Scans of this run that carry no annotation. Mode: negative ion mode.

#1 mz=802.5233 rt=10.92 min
Vs (>50%)	802.5223
S (20-50%)	255.2331 281.2485
M (5-20%)	256.2378 282.2502 391.2253 417.2400 473.3717 491.3171 517.3391 755.5629 756.5597
W (<5%)	418.2399 737.4108

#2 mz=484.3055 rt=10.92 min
Vs (>50%)	224.0839

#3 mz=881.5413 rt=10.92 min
Vs (>50%)	301.2177
M (5-20%)	302.2212 537.3057
W (<5%)	126.9048 161.0448 235.0842 253.0918 283.2039 303.2209 538.3156 539.3077 821.5146 822.5200 881.5419

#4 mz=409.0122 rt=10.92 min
Vs (>50%)	389.2568 390.2536 392.2609

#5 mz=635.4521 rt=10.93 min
Vs (>50%)	119.0365

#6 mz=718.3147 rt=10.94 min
Vs (>50%)	312.2903
S (20-50%)	313.2946
W (<5%)	305.9814 314.2934 515.2679 578.2679 598.2759

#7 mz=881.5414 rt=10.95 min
Vs (>50%)	301.2177
M (5-20%)	302.2211 537.3075
W (<5%)	126.9050 235.0819 253.0939 303.2224 538.3108 821.5204 822.5270 881.5394

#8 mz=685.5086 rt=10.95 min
Vs (>50%)	685.5099
S (20-50%)	283.2640 641.5729
M (5-20%)	281.2487 284.2691 534.3480 642.5806

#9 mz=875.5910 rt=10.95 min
Vs (>50%)	875.5927
M (5-20%)	466.3363

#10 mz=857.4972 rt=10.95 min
Vs (>50%)	857.4965
S (20-50%)	255.2312 323.2217 797.5457 798.5447
M (5-20%)	126.9048 305.2103 305.2169 780.5319 799.5551 800.5422

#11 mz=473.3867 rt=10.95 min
Vs (>50%)	473.3856
M (5-20%)	219.0873 387.2722 387.2766 457.3569

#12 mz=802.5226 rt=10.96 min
Vs (>50%)	255.2329 281.2491 802.5235
S (20-50%)	126.9045
M (5-20%)	143.1060 227.2039 235.0766 256.2383 282.2509 309.2766 327.2483 391.2241 491.3233 493.3116 493.3294 517.3398 737.4156 755.5618 755.5781

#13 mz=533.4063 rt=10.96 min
Vs (>50%)	473.3848
S (20-50%)	474.3871
M (5-20%)	475.3835
W (<5%)	126.9056 219.0888 473.2589 476.3752

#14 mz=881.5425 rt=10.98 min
Vs (>50%)	301.2175
S (20-50%)	302.2214
M (5-20%)	537.3055
W (<5%)	126.9051 253.0943 283.2056 303.2239 538.3113 821.5195 822.5206 881.5449

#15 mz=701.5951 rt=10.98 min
Vs (>50%)	641.5737 642.5740
M (5-20%)	126.9045 312.2919 643.5742
W (<5%)	115.0761 313.2888 512.9013 642.6145 643.5412

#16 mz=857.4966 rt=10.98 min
Vs (>50%)	857.4982
S (20-50%)	126.9049 301.2204 305.2123 797.5449
M (5-20%)	199.1728 227.2013

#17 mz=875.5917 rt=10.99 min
Vs (>50%)	126.9053 875.5920
M (5-20%)	466.3364

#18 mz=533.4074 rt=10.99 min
Vs (>50%)	473.3856
S (20-50%)	474.3877
M (5-20%)	475.3862
W (<5%)	126.9053 219.0886 387.2781

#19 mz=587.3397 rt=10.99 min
Vs (>50%)	533.3501
S (20-50%)	112.9875 255.2331 256.2363 310.2385 534.3569 541.4315

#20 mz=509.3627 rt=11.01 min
Vs (>50%)	112.9848 424.1534

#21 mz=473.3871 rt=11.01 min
Vs (>50%)	473.3857
M (5-20%)	219.0881 387.2769

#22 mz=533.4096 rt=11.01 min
Vs (>50%)	473.3851
S (20-50%)	474.3869
M (5-20%)	475.3906
W (<5%)	126.9060 219.0911 457.3546 474.4233

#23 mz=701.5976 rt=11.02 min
Vs (>50%)	641.5745
S (20-50%)	642.5776
M (5-20%)	312.2879 643.5739
W (<5%)	313.2939 477.2844 640.3569

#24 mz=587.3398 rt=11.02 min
Vs (>50%)	310.2418 533.3505
S (20-50%)	112.9866 255.2377 534.3552 535.3504 542.4476

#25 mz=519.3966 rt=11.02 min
Vs (>50%)	473.3868
S (20-50%)	474.3879
M (5-20%)	423.4200 473.3166 475.3853
W (<5%)	387.2768

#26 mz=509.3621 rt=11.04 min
Vs (>50%)	363.1840 433.2613

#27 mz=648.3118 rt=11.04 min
Vs (>50%)	116.9299 256.2242 312.2867

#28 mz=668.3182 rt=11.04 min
Vs (>50%)	387.2680 396.1080 533.3467

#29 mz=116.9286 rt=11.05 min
Vs (>50%)	116.9285
S (20-50%)	100.9264

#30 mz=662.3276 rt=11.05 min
Vs (>50%)	617.4837
S (20-50%)	363.1855 531.3727 601.4520
M (5-20%)	602.4490 618.4822

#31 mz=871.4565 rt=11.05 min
Vs (>50%)	302.2206
S (20-50%)	126.9055 301.2184 303.2168 824.6604
M (5-20%)	112.9855 255.2321 314.1757 869.5429 871.4594

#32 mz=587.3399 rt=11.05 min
Vs (>50%)	255.2334 533.3467 534.3537
S (20-50%)	112.9852 310.2393 552.4711

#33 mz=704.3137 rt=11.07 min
Vs (>50%)	642.5743
S (20-50%)	312.2909 643.5761
M (5-20%)	126.9055 313.2908 641.5703 644.5664 644.5914 645.5574 645.5786

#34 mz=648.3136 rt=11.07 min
Vs (>50%)	174.0760 312.2790 611.3231

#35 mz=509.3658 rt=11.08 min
Vs (>50%)	126.9061 363.1846 433.2503

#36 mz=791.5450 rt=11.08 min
Vs (>50%)	791.5527
S (20-50%)	126.9056

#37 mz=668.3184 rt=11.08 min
Vs (>50%)	116.9282 533.3542
S (20-50%)	613.3398

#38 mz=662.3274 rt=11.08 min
Vs (>50%)	617.4817
S (20-50%)	363.1847 531.3714 601.4526 618.4825
M (5-20%)	126.9052 312.2955 319.2368 364.1885 532.3583 602.4526

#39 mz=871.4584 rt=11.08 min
Vs (>50%)	116.9298 126.9058 302.2233
S (20-50%)	112.9845 255.2340 301.2133 303.2183 491.3234 871.4576

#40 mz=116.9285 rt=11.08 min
Vs (>50%)	116.9283
S (20-50%)	100.9255

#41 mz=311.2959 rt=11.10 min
Vs (>50%)	311.2964
M (5-20%)	264.2713

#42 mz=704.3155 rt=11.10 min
Vs (>50%)	312.2936 642.5782 643.5783
S (20-50%)	644.5745
M (5-20%)	300.2563 313.2935 641.5439 645.4965

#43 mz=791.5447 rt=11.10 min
Vs (>50%)	791.5445
S (20-50%)	116.9312 126.9047 235.0815 255.2359

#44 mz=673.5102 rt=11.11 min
Vs (>50%)	673.5085
S (20-50%)	283.2641
M (5-20%)	126.9046 227.0546 269.2473 282.2816 284.2693 611.3156

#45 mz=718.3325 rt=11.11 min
Vs (>50%)	312.2911
M (5-20%)	313.2928
W (<5%)	247.8827 284.2923 314.2961 423.0294 514.2734 515.2745 598.2813 716.5925

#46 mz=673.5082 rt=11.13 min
Vs (>50%)	673.5058
M (5-20%)	269.2485 282.2773 283.2643 284.2575 284.2671 611.3309 612.3277

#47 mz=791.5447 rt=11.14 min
Vs (>50%)	791.5438
S (20-50%)	255.2297

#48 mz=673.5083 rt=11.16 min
Vs (>50%)	673.5081
S (20-50%)	270.2528 282.2816 283.2619 283.2714
M (5-20%)	255.2339

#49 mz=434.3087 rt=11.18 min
Vs (>50%)	312.2852 312.2942

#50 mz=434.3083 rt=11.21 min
Vs (>50%)	171.1391 312.2913

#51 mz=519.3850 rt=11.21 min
Vs (>50%)	473.3859
S (20-50%)	474.3900
M (5-20%)	110.9777 475.3832

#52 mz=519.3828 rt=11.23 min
Vs (>50%)	473.3841
S (20-50%)	474.3868
M (5-20%)	475.3863
W (<5%)	329.2811 457.3553 500.1725

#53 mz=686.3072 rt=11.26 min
Vs (>50%)	641.5707
S (20-50%)	642.5803

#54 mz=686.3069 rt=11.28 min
Vs (>50%)	641.5741
S (20-50%)	642.5782
M (5-20%)	126.9056 312.2893 353.3451

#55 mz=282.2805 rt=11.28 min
Vs (>50%)	219.0901 282.2816

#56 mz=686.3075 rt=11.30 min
Vs (>50%)	641.5715 642.5724
M (5-20%)	391.0214 516.2922

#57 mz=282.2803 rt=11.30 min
Vs (>50%)	281.2479

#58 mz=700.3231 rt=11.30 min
Vs (>50%)	641.5721
S (20-50%)	312.2887 642.5730
M (5-20%)	126.9059 313.2981 328.2868 456.2670 476.2794 581.2863

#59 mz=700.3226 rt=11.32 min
Vs (>50%)	312.2917 641.5733 642.5721
M (5-20%)	264.9887 284.9965 305.0025 313.2914 437.2679 456.2693 476.2767 496.2852 516.2862

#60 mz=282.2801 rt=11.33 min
Vs (>50%)	282.2811

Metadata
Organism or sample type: Asparagopsis taxiformis
Mass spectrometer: Bruker timsTOF
Sampling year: 2021
Material: gametophyte thalli
Time: Fall
Run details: chromatography: Reversed phase; Phenomenex Kinetex C18 (50 x 2.1mm,1.7um)
Title: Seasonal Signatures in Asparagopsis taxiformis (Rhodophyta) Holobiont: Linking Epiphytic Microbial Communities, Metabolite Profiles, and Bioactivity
